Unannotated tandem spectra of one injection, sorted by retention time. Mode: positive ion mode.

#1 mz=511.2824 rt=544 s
142.9385 100
511.2807 33
160.9500 16
144.9403 9
168.9269 7
497.3743 6
170.9925 5
509.3601 5
156.9789 5
143.9678 5
239.1615 5
334.2126 5
188.1024 4
213.2234 4
117.0932 4
219.1039 4
441.2937 4
509.4055 4

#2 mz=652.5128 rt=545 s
264.8463 100
649.4812 61
393.3460 38
142.9374 33
361.2543 32
411.3658 32
650.4785 32
255.2310 31
650.4478 30
369.3437 30
239.1676 29
233.0796 29
164.9218 28
410.0527 26
161.1358 25
499.2175 23
649.4230 23
125.1456 23

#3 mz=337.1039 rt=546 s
337.1082 100
151.0950 46
260.0915 29
312.9181 25
84.0790 13
253.2852 10

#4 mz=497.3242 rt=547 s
497.3227 100
464.2660 37
406.8037 31
162.1017 28
184.8887 28
428.3239 27
164.1558 26
449.3951 25
158.9658 25
226.9570 25
95.0500 25
190.9987 24
250.2541 24
295.0903 23
302.7894 23
195.1393 22
370.8398 20
494.5652 20

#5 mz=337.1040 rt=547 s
337.1069 100
335.1785 50
273.9551 39
235.9084 38
164.0768 32
256.1186 29
291.9536 28
273.1298 24
299.8734 23
95.1237 4

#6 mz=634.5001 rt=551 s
632.5551 100
631.4453 94
411.3679 92
634.5024 92
631.3160 83
447.1961 78
600.4495 72
213.1680 71
201.1660 65
201.1914 65
512.2576 65
617.3879 65
627.3513 65
227.9694 64
409.3441 61
294.2633 60
337.2684 60
429.3615 60

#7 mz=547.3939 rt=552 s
547.3919 100
545.4006 82
537.0172 70
545.3583 69
545.4373 66
476.6996 60
305.1297 53
147.1184 51
143.0051 50
285.8165 49
544.4819 49
512.2890 46
352.3172 45
275.1596 44
433.8033 43
450.3926 42
532.5579 42
167.1281 41

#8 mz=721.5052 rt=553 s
719.4899 100
685.4301 99
133.0826 69
717.4724 56
718.5060 53
439.2161 49
147.1019 48
607.3860 46
370.3455 44
716.4610 44
144.1106 43
264.8469 43
351.1808 43
184.0695 42
464.1324 42
496.2587 41
377.3216 40
435.2297 40

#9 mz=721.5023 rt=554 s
721.4926 100
160.9924 42
327.0851 37
414.2753 36
466.2812 34
115.0801 32
495.2650 32
614.4792 32
577.4164 31
316.3067 30
159.1162 29
184.8955 29
208.0337 28
304.8447 28
430.3833 28
719.0558 28
242.1566 28
255.2290 28

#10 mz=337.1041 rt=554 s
337.1053 100
127.1151 17
226.9513 16
294.9468 14
335.2792 13
125.1303 12
193.1117 12
195.0753 11
319.2801 7
165.9281 7

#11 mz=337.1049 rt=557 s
335.1912 100
244.0717 84
319.2759 82
190.9049 71
281.0378 65
200.8648 58
300.8202 55
248.9501 48
113.0988 47

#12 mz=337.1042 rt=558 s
337.1055 100
125.0944 36
281.1241 35
318.1754 32
184.8907 28
335.1763 25
200.1102 21
300.7923 19
190.8964 18
222.1245 12
167.1848 11

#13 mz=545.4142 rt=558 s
545.4150 100
261.1458 66
262.1510 36
531.7099 21
189.1070 20
111.0468 19
101.0609 18
139.0720 18
182.1304 18
181.1204 17
308.1460 16
177.1718 15
211.1211 15
311.8842 15
374.8845 15
543.3996 15
430.8358 15
282.1350 14

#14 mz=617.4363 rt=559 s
617.4335 100
245.1939 31
283.2045 29
300.8819 29
208.9114 28
231.1109 27
615.4114 27
223.1092 27
280.9009 27
107.9659 26
190.9980 26
409.3488 26
311.2912 26
313.2762 26
108.0878 25
216.9161 25
510.7517 24
307.1278 22

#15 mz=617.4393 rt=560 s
617.4395 100
614.4749 46
615.4237 43
333.1652 37
615.4753 36
216.9262 27
217.1400 26
191.0478 25
363.2638 23
585.4832 23
276.8710 23
335.1805 22
229.1601 22
334.1751 22
95.0828 22
139.1449 22
151.1096 21
107.9660 20

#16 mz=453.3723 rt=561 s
453.3668 100
393.3494 64
203.1744 57
199.1111 53
173.1309 42
159.1142 39
109.1022 37
201.1665 36
121.0652 32
189.1783 31
200.1385 30
206.1965 29
275.2016 28
172.9321 26
274.1914 26
190.1667 26
213.1591 26
396.3774 26

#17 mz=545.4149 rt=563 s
545.4195 100
261.1460 76
271.2140 32
154.0933 26
323.1882 25
499.4536 23
211.0896 23
378.2683 23
168.0343 22
501.4058 22
412.3595 21
275.1602 21
411.3683 21
346.2361 20
369.7948 19
543.3898 19
285.8205 18
262.1576 18

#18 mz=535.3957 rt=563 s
535.3950 100
213.1772 24
532.2335 23
247.2031 22
533.3701 20
90.0529 18
284.8174 18
101.0571 18
83.0848 17
400.8029 17
125.0679 16
135.0044 16
206.1909 16
146.9115 16
295.0898 16
494.8084 16
533.4023 16
228.8593 15

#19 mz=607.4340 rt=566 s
607.4335 100
604.5375 20
411.3636 16
605.4491 16
227.1989 12
473.1494 11
184.8888 10
433.3469 10
523.2609 10
217.2021 10
199.1504 10
133.0806 9
263.1659 9
412.3637 9
549.4650 9
236.9417 9
342.7759 9
197.0809 8

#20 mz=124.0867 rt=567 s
124.0879 100
108.0529 4

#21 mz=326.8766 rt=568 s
90.9767 100
139.0744 60
279.9555 60
158.0943 57
263.8877 55
284.9066 55
156.9615 53
98.9200 52
158.9377 48
261.8856 48
107.9659 47
116.9685 45
215.8907 41
194.8638 39
217.8815 39
261.9279 39
245.8793 35
234.8950 33

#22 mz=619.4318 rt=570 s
619.4303 100
377.2323 51
617.4836 48
216.9464 44
332.2384 43
412.3665 42
227.2029 42
185.8841 41
335.2164 38
115.0329 37
212.0956 37
319.9402 36
421.0467 36
192.1344 35
334.2089 35
127.1080 34
176.0886 34
487.3362 34

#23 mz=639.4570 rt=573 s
639.4567 100
637.4728 36
605.4488 32
511.2733 25
458.2448 24
142.9363 24
200.9577 24
514.8531 23
146.0548 23
231.1978 22
636.4319 22
383.2215 21
265.2718 20
507.4104 20
216.9231 20
344.7725 20
570.7562 20
621.6836 20

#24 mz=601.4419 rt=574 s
317.1737 100
601.4400 89
580.5291 86
581.5325 59
582.5333 56
411.3645 55
395.3681 49
158.9630 44
227.1841 31
408.7619 31
278.1857 31
394.3458 31
320.2014 30
412.3562 30
598.4594 29
384.6786 29
121.0981 28
371.3139 28

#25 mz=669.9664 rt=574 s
669.9694 100
667.4902 52
666.9945 44
667.9890 42
658.9811 26
173.1531 24
117.0924 23
272.1982 22
214.1606 18
115.1103 17
163.9721 17
158.9680 16
273.1913 14
123.1147 14
135.0991 13
226.9545 13
667.7981 13
658.9147 13

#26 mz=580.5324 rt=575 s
112.1179 100
170.9147 97
334.2747 96
106.0433 84
200.0598 81
562.5273 80
578.4955 78
242.8434 74
342.7602 72
171.1357 71
284.8163 70
385.1622 68
298.2673 67
545.5422 67
216.9232 64
317.3430 64
577.4395 62
560.5347 61

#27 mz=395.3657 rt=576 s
158.9605 100
395.3686 93
226.9502 92
183.9461 77
252.1567 77
184.8802 69
227.1212 67
133.1009 65
151.0142 61
182.8987 59
193.1500 59
336.1966 59
324.2504 54
221.2279 53
231.0025 52
90.9758 51
159.1209 49
393.7775 49

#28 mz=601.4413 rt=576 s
411.3650 100
601.4432 84
317.1728 74
318.1741 45
599.4403 43
412.3684 39
285.8170 34
89.0595 34
153.0930 30
123.0838 29
111.1119 29
319.1865 28
537.8248 27
158.9631 26
210.9952 26
270.2425 26
437.7756 26
166.0508 25

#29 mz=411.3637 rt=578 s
411.3617 100
177.1670 29
163.1499 23
226.9468 20
185.8927 19
164.1480 17
409.3642 17
142.1249 17
409.4339 16
143.0840 16
204.0756 15
286.9073 15
381.2167 15
327.2611 14
175.0354 13
243.9385 13
236.9872 12
207.2115 12

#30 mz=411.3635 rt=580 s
411.3636 100
189.1677 47
271.2404 43
260.2454 39
177.1643 34
319.0526 33
108.0509 31
201.1244 31
120.9845 30
147.1141 28
301.1448 27
162.9099 26
367.2002 26
105.0671 25
107.9620 24
124.1161 24
242.9212 24
344.7842 24

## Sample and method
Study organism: Homo sapiens
MS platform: maXis
Preparation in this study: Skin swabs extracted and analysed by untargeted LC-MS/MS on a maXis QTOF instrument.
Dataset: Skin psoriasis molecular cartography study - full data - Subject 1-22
